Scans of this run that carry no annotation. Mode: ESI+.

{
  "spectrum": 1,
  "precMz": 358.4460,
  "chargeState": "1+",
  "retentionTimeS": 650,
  "mz_array": [116.0534,130.1232,185.2088,199.9851,258.1324,268.8931,269.2482,276.7414,288.0326,289.7978,321.0185],
  "intensity_array": [148,999,128,134,143,153,416,163,149,135,169]
}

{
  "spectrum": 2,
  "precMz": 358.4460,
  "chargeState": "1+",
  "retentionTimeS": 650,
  "mz_array": [130.1524,153.0915,213.2212,255.1309,266.9447,269.2711,271.1746,281.1124,284.2684,285.2097,297.0411,299.1706,301.1258,312.2089,313.1540,314.8408,316.0731,323.0650,340.1300,341.2076],
  "intensity_array": [137,41,41,87,48,84,64,53,46,57,48,83,49,81,58,48,41,159,214,999]
}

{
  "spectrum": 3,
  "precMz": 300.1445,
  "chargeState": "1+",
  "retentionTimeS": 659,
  "mz_array": [212.2205,237.1550,238.7706,240.2530,255.2570,257.2493,265.1747,282.1548,283.2296],
  "intensity_array": [46,72,64,60,45,51,45,344,999]
}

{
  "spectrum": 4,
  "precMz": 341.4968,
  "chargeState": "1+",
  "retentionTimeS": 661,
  "mz_array": [74.0978,109.1094,123.1180,137.0787,139.1163,159.1733,169.0876,171.0842,173.1498,181.1282,183.0990,185.1308,193.1479,195.1255,197.1539,199.0777,209.1668,211.0529,223.2038,235.1216,237.2500,241.2434,253.2561,263.2297,265.1886,267.2553,271.1609,281.2225,283.2163,285.2563,295.1820,297.0120,299.2021,305.3099,323.1618,324.1859],
  "intensity_array": [49,60,222,105,91,75,88,98,68,111,121,114,98,81,88,54,317,187,206,95,59,59,209,84,48,137,55,296,148,81,120,52,168,188,999,121]
}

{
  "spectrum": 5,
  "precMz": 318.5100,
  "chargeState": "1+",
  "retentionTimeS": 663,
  "mz_array": [78.0232,126.1653,156.1657,160.1939,236.2813,267.7370,278.6997,300.9890],
  "intensity_array": [404,999,388,491,631,416,621,680]
}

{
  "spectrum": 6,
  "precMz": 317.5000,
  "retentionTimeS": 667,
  "mz_array": [107.0600,110.1317,123.1395,191.9686,199.1502,205.2328,254.3143,257.1220,273.1848,276.3020,299.1421,299.7834],
  "intensity_array": [185,999,255,107,125,178,318,209,210,114,214,121]
}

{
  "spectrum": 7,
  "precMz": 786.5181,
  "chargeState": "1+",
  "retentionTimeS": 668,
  "mz_array": [311.2712,317.3365,350.1422,445.3550,467.0103,468.3952,469.3144,487.3200,539.2643,546.9082,568.3483,628.8221,636.7811,642.9755,650.2310,656.4509,672.5767,687.0504,691.5303,698.4256,701.3293,702.2209,704.7725,705.5591,710.6472,724.1545,726.5160,727.4689,728.7869,743.1259,751.3261,754.3453,761.4301,768.4929,769.6442,775.5350],
  "intensity_array": [440,131,338,227,347,241,144,162,136,131,744,141,252,129,140,134,140,287,141,240,875,351,227,136,189,254,711,283,183,171,344,148,166,542,999,168]
}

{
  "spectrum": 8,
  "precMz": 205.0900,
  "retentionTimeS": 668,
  "mz_array": [92.8785,121.1017,135.1172,147.0029,149.1322,159.1171,163.0749,163.1118,177.0910,177.1277,182.9365,187.1130,205.0868],
  "intensity_array": [41,59,57,52,62,111,86,122,70,69,44,109,999]
}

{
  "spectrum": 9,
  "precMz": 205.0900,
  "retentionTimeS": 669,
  "mz_array": [119.1052,131.1151,132.8852,135.1281,145.1065,147.1218,149.0430,159.0928,161.0957,161.9806,163.1918,164.0021,177.1228,187.1979,194.2166,195.2425,195.9140],
  "intensity_array": [26,61,33,109,102,172,999,293,77,40,162,50,289,402,28,66,21]
}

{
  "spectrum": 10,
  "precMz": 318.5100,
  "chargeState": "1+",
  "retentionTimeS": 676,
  "mz_array": [94.1281,95.0821,115.0921,124.1438,153.1116,156.2024,157.2066,203.1582,208.1682,229.2300,240.1633,249.8102,274.0243,300.1897,301.2414],
  "intensity_array": [162,999,107,97,76,82,302,124,96,130,77,77,97,250,225]
}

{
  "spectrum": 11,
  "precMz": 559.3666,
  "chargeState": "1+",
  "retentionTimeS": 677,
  "mz_array": [238.9049,240.9092,255.1953,257.2277,259.1630,311.2491,313.3118,329.2061,343.2890,371.2970,373.1335,387.2875,411.2583,427.2781,429.2877,441.2454,447.1647,457.2465,471.1900,474.3751,483.3201,495.3284,498.5500,499.3589,500.5323,501.3727,503.3069,515.0659,515.9863,523.3250,527.4406,529.4022,540.5997,541.4314,542.4209,550.4326],
  "intensity_array": [47,67,39,37,45,55,35,36,91,124,66,37,48,46,72,51,86,48,99,42,36,47,68,217,82,200,325,104,40,142,42,60,229,999,325,135]
}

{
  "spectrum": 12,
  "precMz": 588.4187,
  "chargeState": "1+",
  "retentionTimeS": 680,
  "mz_array": [267.1026,269.3387,283.1230,305.0959,413.3457,425.1835,427.3140,430.2913,468.2137,474.2122,475.1558,499.7101,500.4106,501.3821,503.1225,504.0007,506.0284,507.1252,511.2764,517.5079,525.2373,526.1395,527.4276,528.3887,529.2604,530.2887,531.1920,543.4491,545.1275,552.4351,553.3622,555.6924,558.3512,569.5279,570.5187,571.4133],
  "intensity_array": [72,73,106,168,85,102,109,111,104,90,76,89,75,353,336,131,190,141,124,87,119,98,184,292,249,134,132,93,156,73,213,84,80,236,999,870]
}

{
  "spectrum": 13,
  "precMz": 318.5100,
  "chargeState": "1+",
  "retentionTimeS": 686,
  "mz_array": [78.1086,95.1061,97.1276,108.0875,127.1451,135.0925,155.1538,157.1208,169.1348,184.1976,189.1412,209.2118,243.1762,246.7182,255.3209,258.1796,259.0037,283.1232,300.1151,301.1304],
  "intensity_array": [147,999,92,114,558,96,148,224,108,125,88,88,93,107,283,106,139,127,299,402]
}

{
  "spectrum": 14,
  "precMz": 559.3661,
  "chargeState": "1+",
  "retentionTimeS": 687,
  "mz_array": [371.1335,429.2482,499.1145,501.4037,503.2472,504.2318,514.7162,523.3696,540.7945,541.4437,542.3829,550.6571],
  "intensity_array": [33,23,60,33,999,60,24,32,92,165,127,41]
}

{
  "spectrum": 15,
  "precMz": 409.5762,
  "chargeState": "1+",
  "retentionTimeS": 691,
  "mz_array": [109.1064,111.0912,123.0861,137.1558,138.0981,153.1230,164.2103,177.1862,209.0648,215.1382,223.1538,237.1725,251.1368,265.2090,277.2347,279.1707,281.1294,283.1333,291.3473,297.1167,309.1773,321.2552,325.3167,335.3783,347.3611,349.1739,350.2680,351.2164,363.2753,365.1165,366.1561,373.2819,378.1826,379.7754,391.2662,392.2043],
  "intensity_array": [999,58,70,52,54,47,39,72,62,70,48,65,48,71,44,46,79,89,53,109,73,97,45,79,71,580,111,234,101,113,56,126,98,56,823,254]
}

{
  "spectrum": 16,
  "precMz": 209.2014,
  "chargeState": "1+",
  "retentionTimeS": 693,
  "mz_array": [83.0989,109.1234,113.1347,124.1674,135.1733,139.1329,149.0328,151.0371,153.1969,163.2041,167.1812,173.1908,181.1795,191.0974,192.1602],
  "intensity_array": [27,31,58,56,83,271,575,80,48,74,313,31,57,999,104]
}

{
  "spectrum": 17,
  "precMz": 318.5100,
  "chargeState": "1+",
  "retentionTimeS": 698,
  "mz_array": [93.0762,99.1255,109.0847,111.1432,115.1469,121.1514,133.1038,143.1156,164.1183,203.1554,207.2570,214.7702,237.0044,237.7336,243.2375,257.0649,259.0001,260.1377,261.1841,283.2180,298.8362,300.1418,301.2151],
  "intensity_array": [65,320,65,999,94,56,84,180,104,58,239,81,88,89,135,68,69,88,62,177,96,210,509]
}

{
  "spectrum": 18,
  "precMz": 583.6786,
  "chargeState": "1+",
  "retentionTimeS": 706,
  "mz_array": [219.2365,251.2529,283.2311,323.2195,337.4034,339.3297,365.2831,381.1399,416.2648,421.2126,423.2646,425.2945,437.2124,441.1847,451.2524,453.2682,459.6570,469.2678,485.3495,493.5581,495.2834,497.9910,499.1193,509.3137,523.2557,524.4607,525.5470,527.3764,539.3137,547.1995,547.9197,551.4674,553.3069,565.2840,566.4006,575.4989],
  "intensity_array": [841,115,111,116,117,158,171,105,129,122,109,145,156,122,227,289,111,178,129,222,188,247,240,301,843,489,978,203,225,199,207,365,127,999,433,133]
}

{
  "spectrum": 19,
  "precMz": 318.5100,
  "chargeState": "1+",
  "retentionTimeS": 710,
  "mz_array": [108.0457,109.0587,115.1370,125.1219,126.1418,157.1382,199.2337,203.2040,205.0911,232.8974,243.2148,254.9005,258.1766,260.0710,276.1447,283.2546,286.2985,300.3118,301.1856],
  "intensity_array": [150,138,61,54,92,356,55,56,59,90,82,57,100,103,60,150,56,377,999]
}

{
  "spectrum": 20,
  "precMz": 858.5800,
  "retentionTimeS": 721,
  "mz_array": [339.3285,441.9390,615.6853,630.4326,646.2517,674.1616,682.7689,690.1479,692.1085,708.6107,715.7382,728.5633,743.0502,746.3461,755.3280,756.5569,758.3287,773.1945,773.9471,776.3452,780.4304,795.1717,796.3663,798.5173,799.5292,800.5091,801.3668,802.5520,808.4496,814.2510,815.4890,821.6852,822.5558,824.3908,840.5901,841.6326],
  "intensity_array": [227,180,186,217,281,273,218,253,188,271,186,244,539,281,314,174,174,815,220,286,188,354,200,397,621,470,229,333,239,368,196,201,313,181,999,708]
}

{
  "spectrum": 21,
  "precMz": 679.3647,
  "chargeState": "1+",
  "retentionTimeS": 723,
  "mz_array": [179.1238,219.1153,222.1264,232.2800,279.2728,335.1158,385.3668,393.1278,395.4463,421.3297,429.3132,447.2724,463.5316,475.2118,482.3103,492.0169,505.2003,525.1272,528.9322,541.2249,542.3536,545.1382,551.3033,566.3501,567.2871,575.5537,591.1094,594.4439,601.5812,607.1183,619.3861,635.2147,643.3873,651.1579,661.4083,662.5283],
  "intensity_array": [43,38,50,35,89,51,27,48,38,46,30,41,60,123,43,36,84,45,54,31,55,87,36,31,51,43,79,51,43,61,150,128,140,64,422,999]
}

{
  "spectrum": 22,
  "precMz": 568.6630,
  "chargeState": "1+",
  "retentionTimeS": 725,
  "mz_array": [237.2404,241.1723,282.3529,320.6736,323.1950,324.8969,352.2079,381.2330,387.1940,414.9481,455.1154,479.0857,480.2844,481.2849,483.1953,484.0387,487.0970,497.1984,506.5105,508.3755,509.5848,511.4223,512.1595,523.5839,524.2870,525.1964,531.2361,533.2689,535.6254,536.5223,549.8547,550.6208,551.4805,553.1503,556.8052,559.8780],
  "intensity_array": [49,58,52,56,66,76,51,61,53,64,54,55,47,77,132,84,98,89,62,361,554,111,99,80,78,77,64,107,77,73,308,595,999,84,70,140]
}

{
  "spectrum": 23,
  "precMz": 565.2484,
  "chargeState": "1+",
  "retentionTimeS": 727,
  "mz_array": [215.1781,241.1895,271.1527,279.0536,335.1155,453.0975,507.3539,509.1639,547.3782,548.3695],
  "intensity_array": [40,41,96,55,180,52,20,999,42,21]
}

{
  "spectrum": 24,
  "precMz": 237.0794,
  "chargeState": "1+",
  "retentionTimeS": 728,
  "mz_array": [104.0693,109.1163,125.1555,138.1466,139.0720,151.1491,159.1376,160.0675,161.1994,163.2065,166.2056,172.1514,179.0618,180.0479,191.2140,195.1709,201.2108,205.0560,207.1756,218.1975,219.1627,220.2600],
  "intensity_array": [333,76,41,59,37,25,63,28,32,27,36,32,340,54,101,137,76,56,39,53,999,91]
}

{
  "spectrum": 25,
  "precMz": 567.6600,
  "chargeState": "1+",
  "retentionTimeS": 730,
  "mz_array": [209.1167,221.0735,233.2149,235.1686,267.3137,309.2152,342.3856,357.3269,367.2303,391.3169,393.2559,403.0013,407.2794,409.2839,417.2931,435.3015,439.1856,466.4100,469.2882,479.3215,482.8277,493.3461,503.9164,505.1356,506.4618,507.2994,508.3427,509.5733,510.2724,511.2515,523.2023,524.1945,531.2665,535.6483,549.4008,550.3967],
  "intensity_array": [24,23,22,21,39,38,25,28,32,28,21,32,37,32,33,42,28,30,41,40,95,50,28,32,22,184,103,999,87,193,63,63,46,39,343,225]
}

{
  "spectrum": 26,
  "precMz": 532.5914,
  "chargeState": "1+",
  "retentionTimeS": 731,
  "mz_array": [497.4151,500.6766,514.3645,515.3714],
  "intensity_array": [325,393,360,999]
}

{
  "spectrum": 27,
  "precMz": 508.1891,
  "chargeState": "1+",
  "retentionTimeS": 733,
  "mz_array": [237.0481,311.0650,401.4836,459.0713],
  "intensity_array": [293,35,109,999]
}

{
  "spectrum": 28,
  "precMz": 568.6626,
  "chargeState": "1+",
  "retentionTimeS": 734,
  "mz_array": [209.0377,249.1549,253.1891,283.2015,309.3025,311.1476,323.0718,325.1677,339.3046,367.1047,379.0899,381.0918,383.2596,395.1119,397.1389,407.2438,423.3351,437.2585,439.2097,451.0674,453.1379,455.1675,469.1531,481.2675,484.0475,484.9620,487.0830,509.2421,510.4611,511.5383,523.2791,533.1542,539.2778,551.3082,552.4006,553.5002],
  "intensity_array": [58,48,52,49,45,44,54,44,75,56,62,83,67,47,46,62,47,44,204,47,45,106,67,75,94,127,80,389,314,999,121,83,71,451,346,150]
}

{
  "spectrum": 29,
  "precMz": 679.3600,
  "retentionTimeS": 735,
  "mz_array": [195.0539,341.2957,363.2079,441.3408,451.2238,463.1714,477.2123,489.3407,491.2755,529.2122,549.4113,561.4054,565.1804,571.1230,575.3060,578.2745,581.2243,591.2240,593.2911,594.2348,595.0825,603.2130,605.2430,619.2731,620.2054,621.3137,623.4408,634.8189,635.4195,643.4164,644.3687,649.2050,660.7473,661.4507,662.4704,670.6500],
  "intensity_array": [36,43,44,35,52,64,34,47,59,66,47,44,38,46,38,34,34,62,64,108,57,46,102,235,90,204,40,34,67,37,55,58,46,646,999,55]
}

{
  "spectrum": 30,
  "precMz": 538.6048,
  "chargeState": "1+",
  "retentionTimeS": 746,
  "mz_array": [177.2214,219.0800,220.1323,237.9423,238.9167,325.3033,339.2062,353.1893,363.1359,365.1946,407.1690,409.3239,423.2235,424.4031,430.9382,436.1215,451.2374,453.1225,454.1337,456.6514,465.2437,477.3595,478.3482,479.1161,480.1017,481.1668,493.3414,494.2758,496.4388,497.2854,503.2891,505.0929,506.4305,520.4619,521.3393,522.2302],
  "intensity_array": [22,999,78,75,23,32,26,30,20,31,30,23,21,21,31,22,49,41,25,22,30,28,102,111,63,92,29,32,28,21,38,51,36,201,246,40]
}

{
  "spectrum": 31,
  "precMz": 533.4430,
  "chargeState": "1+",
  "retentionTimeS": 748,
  "mz_array": [123.1311,197.1689,211.1583,239.2033,271.0920,285.3043,287.1819,311.1556,327.2336,329.2086,331.2685,343.2065,347.2902,371.3141,391.1739,401.2464,403.2876,415.0307,439.2523,445.3540,447.7308,457.1041,459.1425,471.0667,473.1555,474.1879,475.2827,487.9004,489.2473,496.9482,497.6791,504.3040,514.7461,515.3540,516.3106,524.8797],
  "intensity_array": [27,37,28,28,39,29,27,26,28,44,27,33,31,26,32,60,55,30,34,84,90,32,87,35,243,99,999,62,29,47,66,30,68,468,175,66]
}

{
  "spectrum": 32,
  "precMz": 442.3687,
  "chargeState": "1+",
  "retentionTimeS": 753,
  "mz_array": [122.9847,181.1443,211.0768,224.1237,253.2177,255.1633,265.0286,309.1696,310.0346,311.2033,312.3395,313.1802,316.1764,329.1117,330.2594,330.8910,354.0410,356.7131,357.3500,358.1323,369.1752,382.2610,383.1965,384.4456,385.2051,389.3814,396.8978,398.0943,399.4760,400.4602,406.2613,407.1799,423.5207,424.2621,425.2970,433.7329],
  "intensity_array": [87,97,87,85,77,121,110,171,132,122,174,209,78,108,105,88,188,210,539,143,459,527,481,291,240,86,145,90,135,127,110,255,89,961,999,265]
}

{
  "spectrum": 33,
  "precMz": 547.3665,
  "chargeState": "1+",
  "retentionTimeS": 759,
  "mz_array": [181.1619,210.2133,211.1254,237.2338,285.0806,293.2517,327.3661,341.2760,357.1525,371.2925,387.2171,397.1700,403.4055,415.1495,417.2561,449.3025,453.3764,459.2734,461.2714,461.9983,463.1118,473.3239,475.0786,485.2693,487.2197,488.3505,489.2845,503.2625,504.0346,511.2999,512.2082,515.4318,528.8845,529.5363,530.5204,538.6234],
  "intensity_array": [36,207,42,60,63,42,35,33,83,49,43,48,33,34,77,39,74,70,52,68,57,50,63,40,319,69,144,145,43,142,49,55,172,478,999,69]
}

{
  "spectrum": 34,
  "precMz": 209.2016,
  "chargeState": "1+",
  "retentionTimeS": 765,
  "mz_array": [122.9857,124.1103,139.1236,149.0104,150.1016,151.1814,152.1671,163.1963,166.2115,167.0705,173.1408,177.1447,181.0622,191.1077,192.2009],
  "intensity_array": [27,86,228,482,23,72,158,71,48,368,39,39,40,999,113]
}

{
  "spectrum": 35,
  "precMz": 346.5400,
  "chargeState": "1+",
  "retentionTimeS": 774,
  "mz_array": [92.8614,111.0440,115.0750,145.0344,161.7960,194.0592,224.8398,259.2979,259.3193,260.1649,261.0652],
  "intensity_array": [190,213,272,178,202,225,210,215,173,999,178]
}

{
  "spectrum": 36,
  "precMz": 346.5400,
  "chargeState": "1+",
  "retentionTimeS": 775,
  "mz_array": [111.0593,123.1133,149.1332,165.1100,171.1820,203.1203,217.1815,219.1666,221.1271,234.0473,235.1453,245.2556,247.2477,258.1843,260.2616,261.1021,267.2240,269.1180,271.2219,273.2699,283.0595,287.1289,288.1348,289.0945,291.1106,295.2081,301.1182,302.0869,305.1721,310.0063,311.2914,312.1590,319.2282,328.3354,329.1884,330.0076],
  "intensity_array": [28,37,24,22,20,45,44,34,34,22,78,35,25,20,51,56,22,64,45,27,76,73,21,52,999,23,65,24,106,44,107,45,23,275,983,28]
}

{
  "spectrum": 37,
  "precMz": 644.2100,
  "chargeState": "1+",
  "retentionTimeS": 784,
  "mz_array": [208.9392,223.0606,225.1500,355.1882,356.1050,357.1075,371.0507,372.1228,373.0790,445.1812,446.1768,447.1300,459.4626,558.9683,578.9739,584.0795,586.2303,594.2567,595.1736,609.1945,626.6075,627.5286],
  "intensity_array": [20,53,45,76,27,103,144,65,240,34,63,121,23,36,46,28,23,108,999,206,90,213]
}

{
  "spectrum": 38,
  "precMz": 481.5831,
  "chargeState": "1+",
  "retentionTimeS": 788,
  "mz_array": [120.0810,121.0872,163.0755,181.1085,182.1121],
  "intensity_array": [104,796,33,999,28]
}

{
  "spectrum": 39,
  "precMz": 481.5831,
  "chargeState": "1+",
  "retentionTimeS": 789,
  "mz_array": [120.0718,121.0864,181.0909,182.1833,351.2782,393.1997,397.1730,407.1619,421.4830,422.3022,423.3007,445.2826,448.6814,463.4131,464.4108,465.4010,472.4649],
  "intensity_array": [52,212,999,32,23,21,29,24,595,26,58,38,84,166,53,33,27]
}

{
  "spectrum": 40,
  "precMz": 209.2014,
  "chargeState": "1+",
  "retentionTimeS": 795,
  "mz_array": [113.1315,124.1521,135.0637,149.0939,152.1944,153.1673,163.1799,167.0735,173.1427,177.1267,181.2249,182.1944,191.1518],
  "intensity_array": [26,53,33,407,367,112,48,338,47,63,34,368,999]
}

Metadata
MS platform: LTQ Velos ETD
Study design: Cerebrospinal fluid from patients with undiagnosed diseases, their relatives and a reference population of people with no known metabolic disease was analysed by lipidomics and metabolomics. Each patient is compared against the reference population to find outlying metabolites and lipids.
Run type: pooled QC
Method: LC-MS/MS lipidomics, positive mode
Study: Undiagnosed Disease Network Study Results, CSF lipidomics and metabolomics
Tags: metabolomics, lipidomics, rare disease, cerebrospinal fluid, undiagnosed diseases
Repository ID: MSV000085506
